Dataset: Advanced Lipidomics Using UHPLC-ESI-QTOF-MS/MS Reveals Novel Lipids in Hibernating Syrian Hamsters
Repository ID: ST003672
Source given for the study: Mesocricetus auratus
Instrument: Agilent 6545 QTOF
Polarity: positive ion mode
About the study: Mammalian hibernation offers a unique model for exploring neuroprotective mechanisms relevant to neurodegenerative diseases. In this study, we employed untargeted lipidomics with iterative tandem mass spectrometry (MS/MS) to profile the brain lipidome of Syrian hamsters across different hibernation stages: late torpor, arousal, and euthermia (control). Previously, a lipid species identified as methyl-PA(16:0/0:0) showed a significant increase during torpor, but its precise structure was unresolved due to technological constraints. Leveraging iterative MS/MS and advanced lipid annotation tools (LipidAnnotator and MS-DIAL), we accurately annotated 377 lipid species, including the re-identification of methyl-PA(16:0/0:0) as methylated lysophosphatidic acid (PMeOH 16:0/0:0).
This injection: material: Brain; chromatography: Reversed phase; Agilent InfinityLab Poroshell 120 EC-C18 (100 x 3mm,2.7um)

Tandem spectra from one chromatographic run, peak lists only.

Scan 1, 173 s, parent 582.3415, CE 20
441.3195	100
341.3034	26
442.3235	22
142.0272	22
421.2690	16
59.0590	15
44.0508	14
89.0588	13
457.8838	11
155.0105	10
184.0712	7
525.2703	7
524.2669	6
87.0430	5
82.0704	4
313.2982	4
134.0883	3
441.6551	3
283.2600	2
203.1764	2
290.0875	2
440.3047	2

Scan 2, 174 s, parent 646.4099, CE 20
184.0724	100
646.4070	78
59.0617	29
461.3233	19
110.0192	14
419.0143	11
207.9910	9
164.0087	7
469.2263	6
85.0380	5
636.8364	5
64.9793	4
360.2788	4
559.2886	4
534.3834	3
58.0722	3

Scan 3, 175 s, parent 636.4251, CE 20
184.0728	100
636.4236	56
499.3872	7
59.0616	6
153.0540	6
100.0770	6
495.3629	5
198.0464	4
299.1984	4
99.0619	3
209.0804	3
104.1066	3
570.1557	2
392.2944	2
57.0698	2

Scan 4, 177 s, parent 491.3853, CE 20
59.0604	100

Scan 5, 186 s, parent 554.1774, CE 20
355.0692	100
223.0635	55
371.1009	27
281.0526	16
356.0705	14
266.9986	14
297.0799	13
73.0486	8
184.0717	8
239.1424	6
255.2348	6
186.0719	5
355.0263	3
59.0616	3
184.1657	3
224.0616	3
313.2355	3
445.1244	3
298.0869	3
429.0930	3
97.1030	3
298.0329	2
341.0216	2

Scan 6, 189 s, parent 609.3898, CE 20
59.0605	100
190.9443	7
468.3758	4
201.0711	3
511.3815	3
314.2737	3
242.1507	2
573.4512	2
255.1221	2

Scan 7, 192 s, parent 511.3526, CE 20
59.0606	100
453.3403	6
42.0351	4
89.0594	2

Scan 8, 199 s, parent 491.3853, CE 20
59.0607	100

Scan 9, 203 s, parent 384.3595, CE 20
59.0611	100
62.9822	2

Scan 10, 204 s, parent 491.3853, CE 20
59.0614	100
42.0351	6
137.1321	5
128.9533	4
254.9233	4
185.0821	4
461.3257	4
342.3086	3
252.1491	3
341.3023	3
115.0411	3
268.8741	2

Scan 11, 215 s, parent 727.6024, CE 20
59.0607	100
394.2399	3
184.0714	3
118.0925	2
281.1521	2
283.2658	2

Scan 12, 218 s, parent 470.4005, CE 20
470.3990	100
59.0598	9
206.0550	3
97.1002	2
165.1266	2
316.2711	2
166.0841	1
175.1462	1
385.1803	1
43.0555	1
454.3646	1
284.1795	1
245.2277	1
182.1194	1
453.3473	1
215.1269	1
42.0351	1

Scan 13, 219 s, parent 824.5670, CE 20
824.5634	100
184.0717	78
59.0612	17
726.2498	15
732.5022	10
682.3524	9
720.2390	9
806.5480	8
728.0214	8
241.1406	8
698.2713	7
338.1912	5
64.9775	5
551.9478	4
592.2584	4
660.8409	4
655.4901	4
608.3978	4
720.1177	2
664.4273	2

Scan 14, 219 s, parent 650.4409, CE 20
184.0719	100
650.4380	51
142.1187	20
552.3072	12
220.9559	11
574.2849	11
115.0749	9
510.2115	6
530.3261	6
328.9199	5
59.0617	4
465.3570	3
107.0891	3
632.8329	3
273.9425	3
201.1108	3
311.2224	2
632.4177	2
185.8727	2

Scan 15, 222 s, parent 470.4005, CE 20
470.3980	100
59.0610	11
194.1147	10
111.0905	9
426.1675	7
89.0594	7
459.2206	6
71.0866	6
227.1789	5
196.1294	4
263.7418	4
389.2572	3
149.1313	3
177.1113	2
284.1833	2
396.3083	1

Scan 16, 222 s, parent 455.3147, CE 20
455.3136	100
59.0590	9
385.8083	8
239.1486	7
286.2223	6
249.1071	5
413.3430	3
315.1918	3
184.0714	3
241.0788	3
57.0343	3
324.2523	2
419.2807	2
254.9416	2
226.1948	1
453.3028	1

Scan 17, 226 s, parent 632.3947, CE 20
491.3718	100
492.3767	23
632.3914	18
300.0832	11
151.0440	8
432.1046	7
301.1618	7
338.9744	7
448.1200	7
371.0977	7
169.0850	7
197.1180	7
374.1001	6
59.0590	6
375.0946	6
497.1906	6
449.1088	6
225.0671	6
152.1094	6
371.2682	6
72.0905	5
358.0721	5
284.2673	5
359.0659	5
179.0796	5
109.0630	5
357.0664	4
484.3154	4

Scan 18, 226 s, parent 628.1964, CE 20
371.1011	100
355.0684	96
223.0616	47
429.0879	21
281.0513	15
73.0468	15
445.1183	14
297.0811	13
341.0187	12
266.9967	11
133.0837	10
356.0696	8
372.0991	6
588.9127	6
415.2549	5
89.0564	5
561.3214	4
430.0915	4
401.2682	4
96.0441	4
224.0572	4
298.0851	3
362.9761	3
359.8371	3
59.0590	2
223.1158	2
203.0513	2
207.0297	2

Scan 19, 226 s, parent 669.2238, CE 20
59.0608	100
376.7681	3
175.1297	3
396.8725	3
150.0546	2

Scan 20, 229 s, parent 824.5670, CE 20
824.5603	100
184.0732	60
59.0616	12
709.4394	8
394.2733	8
461.2270	6
710.4582	5
126.1000	5
806.5569	5
757.5502	4
665.4509	4
666.8387	3
616.3721	3
667.4612	3
550.3549	3
772.5492	3
198.9770	3
496.3465	2
628.9363	2
790.5563	2
675.4842	2
792.4731	2
631.2651	1
791.9644	1

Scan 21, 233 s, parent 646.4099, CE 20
505.3886	100
341.3045	16
646.4077	8
60.0574	8
506.3945	6
438.9202	5
43.0555	5
85.0284	4
395.3160	4
476.8766	3
239.1259	3
165.0866	3
637.4415	3
430.0660	3

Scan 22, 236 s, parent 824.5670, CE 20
824.5646	100
184.0732	56
708.4462	3
773.5458	3
439.3134	2
59.0729	2
806.5446	2
772.5389	2
98.9837	2
185.0729	1
59.0590	1
607.4265	1

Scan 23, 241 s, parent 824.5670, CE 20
824.5634	100
184.0737	51
287.0852	14
362.8903	12
713.8225	7
75.0898	7
691.3902	5
59.0590	5
73.0650	5
461.1598	4
496.3367	4
770.5021	4
451.3809	4
491.0557	3
807.5355	2
790.5562	2
486.1467	2
628.6142	2
772.5485	1
653.9069	1

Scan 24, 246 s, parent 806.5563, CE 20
806.5524	100
184.0739	52
59.0597	14
59.0723	9
789.5788	7
689.5811	7
788.5828	7
771.5346	6
514.7944	5
689.4561	4
660.4207	4
788.5339	4
762.2452	4
368.8077	3
755.3508	3
688.4566	3
572.4873	3
631.0430	2
104.1066	1
574.3678	1

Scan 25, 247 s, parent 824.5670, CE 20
184.0718	100
824.5620	94
59.0609	43
104.1077	29
377.2130	8
335.1845	8
763.4835	8
342.2030	7
806.5287	7
806.6375	7
690.4761	7
97.9958	7
748.4661	6
772.5104	6
760.4807	5
575.3515	5
554.5970	5
737.8086	3
766.5030	3
639.4893	2

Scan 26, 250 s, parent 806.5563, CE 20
806.5557	100
184.0724	48
788.5355	11
98.9824	8
64.9760	7
353.2606	7
788.5748	6
688.4554	6
59.0590	5
665.5139	4
422.3230	3
183.1088	3
504.2459	2
798.3552	2
188.0262	2
622.4137	2
662.4234	2
789.5497	1
790.2096	1

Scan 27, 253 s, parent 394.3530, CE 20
89.0598	100
195.1202	80
133.0838	78
105.0298	76
45.0325	61
362.3148	59
184.0715	52
59.0591	45
291.2787	32
107.0714	26
150.0263	20
128.0828	19
186.9080	19
88.0419	15
213.1107	12
114.0628	12
362.0496	10
163.1007	8
146.0987	4

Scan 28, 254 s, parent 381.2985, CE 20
108.0737	100
59.0616	51
115.0525	49
381.2975	41
133.0881	30
67.0544	26
305.0713	24
121.0611	23
121.0993	19
184.1487	15
349.3185	11
364.1954	6

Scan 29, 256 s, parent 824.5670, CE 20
824.5659	100
184.0738	89
190.1002	7
806.5446	6
793.9221	6
185.0768	6
59.0617	4
772.5485	4
814.5488	4
86.0960	3
155.0085	3
92.9725	2
341.3086	2
769.2388	2

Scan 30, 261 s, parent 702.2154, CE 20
355.0697	100
371.1018	88
445.1177	76
429.0881	65
59.0611	38
223.0640	34
266.9980	24
281.0520	18
573.4858	17
503.3038	14
184.0743	14
107.0863	13
316.9334	12
430.0892	12
207.0348	9
693.9240	9
341.0166	8
89.0594	8
297.0798	8
331.2883	8
356.0639	8
415.0396	8
649.3818	6
418.3725	6
431.2505	6
315.2521	6
73.0468	5
617.2094	5

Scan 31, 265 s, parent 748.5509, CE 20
184.0732	100
748.5474	33
730.5344	28
59.0621	12
731.5377	9
117.0897	3
133.0836	3
336.9819	3

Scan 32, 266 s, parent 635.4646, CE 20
59.0605	100
344.9042	9
239.9385	8
497.3531	7
353.2228	6
473.3996	5
546.9360	5
94.8622	4
586.3958	3

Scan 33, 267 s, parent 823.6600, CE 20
423.3234	100
424.3258	6
823.6558	2

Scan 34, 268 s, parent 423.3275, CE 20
59.0610	100
423.3249	57
102.1264	30
130.1567	28
229.1427	25
89.0594	24
72.0899	19
236.9678	17
388.3265	16
191.1752	15
280.9365	12
133.0837	11
99.1150	10
163.0962	10
190.9397	7
320.8686	7
275.1231	5
377.1115	5
64.9766	4
383.0753	4
331.2375	3

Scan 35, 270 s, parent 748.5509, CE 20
184.0727	100
730.5378	38
748.5466	35
59.0614	14
195.1027	5
731.5465	3
86.0970	3
128.9511	3
637.4865	3
241.1837	3
636.3398	2
547.3431	2

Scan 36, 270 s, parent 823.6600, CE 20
423.3234	100
184.0741	24
765.5503	16
59.0590	11
636.4249	10
823.6509	10
418.3104	9
682.5056	7
747.5278	7
596.3852	7
537.3375	7
342.3051	5
766.5413	5
721.4426	5
805.4150	5
766.4628	4
326.9621	4
806.4791	4
773.6491	3
427.1443	3
821.8827	3
613.4272	3
805.5844	3
423.4666	3
335.2194	3
806.5675	2
423.4237	2
439.5323	2

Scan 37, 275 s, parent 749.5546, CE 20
184.0727	100
731.5394	89
749.5500	42
59.0610	31
185.0775	11
164.0108	10
120.9846	9
347.9814	7
732.5344	6
440.1881	4
548.3358	4
496.3382	4
617.9400	4
645.0708	3
731.3729	3
154.9325	3
513.3487	3
480.3833	3
452.9992	2
186.0385	2

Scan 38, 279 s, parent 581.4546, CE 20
59.0610	100
415.2468	7
242.9740	4
366.2499	3
407.9171	2

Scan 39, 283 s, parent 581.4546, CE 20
59.0608	100

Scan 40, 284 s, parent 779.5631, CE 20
59.0606	100
86.0574	9
184.0735	8
653.4631	7
639.4975	5
267.2029	5
609.5153	4
296.2535	4
576.5022	4
243.1363	3
497.3378	3
350.2091	3
619.3785	3
599.3516	2

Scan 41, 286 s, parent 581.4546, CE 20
59.0613	100
42.0330	7
499.1921	6
269.0508	3

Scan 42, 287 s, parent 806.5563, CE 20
184.0719	100
806.5576	49
59.0592	43
603.5286	19
788.5375	16
92.9691	16
577.4789	15
748.5436	13
719.3245	13
770.6173	12
303.9613	9
417.2589	9
496.3386	8
789.5436	8
594.3832	8
99.0930	7
309.2777	7
592.3621	7
674.9641	6
768.5826	6
556.7607	6
597.0133	5
700.4494	3

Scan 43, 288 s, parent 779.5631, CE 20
59.0601	100
779.5724	12
373.0998	10
745.5530	8
184.0721	7
761.5736	5
650.3745	5
89.0584	5
600.5349	4
343.0129	4
357.3557	4
558.9767	4
281.0532	3
300.0831	3
680.0569	2
737.0802	2
268.9940	2
447.1230	2

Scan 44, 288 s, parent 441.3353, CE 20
441.3336	100
59.0616	73
316.9044	18
357.1454	11
338.3069	9
134.0841	6
73.0627	6
315.1533	5
172.1169	5
76.9993	4
225.0099	3
356.2591	3
121.0994	3
133.0857	2

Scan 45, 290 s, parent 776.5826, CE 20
184.0734	100
776.5787	57
758.5659	46
371.1016	36
355.0705	20
281.0501	12
429.0876	11
445.1184	10
356.0697	9
372.1002	8
759.5702	6
297.0808	6
282.0501	5
59.0616	5
503.1087	4
591.4996	4
446.1233	4
504.1052	3
342.0157	3
59.0483	2
221.0851	2
389.1202	2
342.2988	2
73.0464	2

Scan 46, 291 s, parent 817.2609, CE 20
59.0607	100
184.0728	3
225.1244	3
637.8107	2

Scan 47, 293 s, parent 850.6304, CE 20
792.5748	100
184.0738	36
793.5824	13
665.5098	7
87.0993	7
774.5607	7
386.1982	6
758.5649	5
666.5230	4
168.1017	3
133.0998	3
192.0607	3
775.5684	3
832.5176	3
602.5217	3
648.1153	3
463.2203	2
222.0876	2
762.8016	2
355.2891	2

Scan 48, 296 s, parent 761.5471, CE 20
59.0601	100
184.0757	22
761.5448	20
42.0330	17
552.2205	12
752.8879	8
591.4873	8
373.2921	7
126.0882	7
658.1088	6
131.0862	5
701.1857	4
681.2810	3
697.4627	3
743.5649	2

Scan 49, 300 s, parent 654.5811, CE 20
59.0606	100
89.0594	5
73.0259	4
447.1881	3
544.5082	3
208.1666	3
60.0569	3
135.1165	2
601.5149	2

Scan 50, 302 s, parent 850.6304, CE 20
792.5746	100
184.0727	39
793.5765	14
774.5633	13
775.5660	3
267.1328	3
665.5106	3
676.4625	2
758.5645	2

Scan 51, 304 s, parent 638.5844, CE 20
59.0609	100
260.2359	5
497.3059	3
544.5137	2
545.3766	2
526.4902	2
